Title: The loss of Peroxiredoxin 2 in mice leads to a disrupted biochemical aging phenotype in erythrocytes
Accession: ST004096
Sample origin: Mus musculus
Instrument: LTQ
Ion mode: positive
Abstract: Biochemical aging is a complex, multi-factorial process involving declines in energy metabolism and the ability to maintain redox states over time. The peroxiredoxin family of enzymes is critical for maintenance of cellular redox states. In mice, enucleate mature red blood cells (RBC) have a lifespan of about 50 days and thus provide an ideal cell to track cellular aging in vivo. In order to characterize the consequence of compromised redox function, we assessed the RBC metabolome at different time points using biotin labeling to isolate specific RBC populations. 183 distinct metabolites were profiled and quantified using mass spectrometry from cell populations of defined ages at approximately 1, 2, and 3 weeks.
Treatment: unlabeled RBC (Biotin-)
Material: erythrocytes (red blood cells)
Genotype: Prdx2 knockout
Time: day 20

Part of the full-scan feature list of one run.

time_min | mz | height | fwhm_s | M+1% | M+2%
0.53 | 146.2 | 5.9e5 | 6 | - | -
0.53 | 136.9 | 1.3e5 | 4 | - | -
0.54 | 150.9 | 2.5e5 | 4 | - | -
0.54 | 105.0 | 1.6e5 | 3 | - | -
0.55 | 119.0 | 1.2e5 | 3 | - | -
0.57 | 147.1 | 7.0e5 | 2 | 10 | -
0.57 | 133.0 | 1.6e5 | 2 | 16 | -
0.63 | 410.7 | 1.6e5 | 4 | - | -
0.63 | 190.8 | 9.2e5 | 4 | 4 | 15
0.63 | 152.9 | 2.8e5 | 3 | - | -
0.63 | 578.5 | 2.2e5 | 3 | 15 | -
0.63 | 442.6 | 2.1e5 | 3 | 11 | -
0.63 | 662.5 | 1.7e5 | 3 | 35 | -
0.63 | 512.6 | 1.1e5 | 3 | 9 | 22
0.64 | 123.0 | 1.3e6 | 4 | - | -
0.64 | 168.8 | 9.7e5 | 3 | - | -
0.64 | 107.0 | 7.7e5 | 4 | - | -
0.64 | 206.9 | 7.1e5 | 3 | 7 | 22
0.64 | 274.9 | 5.4e5 | 3 | - | -
0.64 | 358.7 | 4.1e5 | 3 | 6 | -
0.64 | 290.8 | 3.8e5 | 3 | 9 | -
0.64 | 342.7 | 3.4e5 | 4 | 10 | 22
0.64 | 510.6 | 2.9e5 | 3 | 10 | -
0.64 | 258.9 | 2.8e5 | 4 | 6 | -
0.64 | 426.6 | 2.7e5 | 3 | 9 | 28
0.64 | 494.6 | 2.7e5 | 3 | - | -
0.64 | 526.5 | 2.5e5 | 2 | 15 | -
0.64 | 227.1 | 2.4e5 | 2 | - | -
0.64 | 594.5 | 2.0e5 | 3 | - | -
0.64 | 125.0 | 1.9e5 | 4 | - | -
0.64 | 678.4 | 1.7e5 | 2 | 33 | -
0.64 | 326.7 | 1.6e5 | 4 | 4 | 19
0.64 | 646.5 | 1.6e5 | 3 | 17 | -
0.64 | 374.6 | 1.5e5 | 3 | - | -
0.64 | 562.5 | 1.5e5 | 4 | 24 | -
0.64 | 170.9 | 1.5e5 | 5 | - | -
0.64 | 168.1 | 1.4e5 | 1 | - | -
0.64 | 360.8 | 1.4e5 | 3 | 10 | 21
0.64 | 746.4 | 1.3e5 | 3 | 28 | -
0.64 | 610.4 | 1.2e5 | 3 | 19 | -
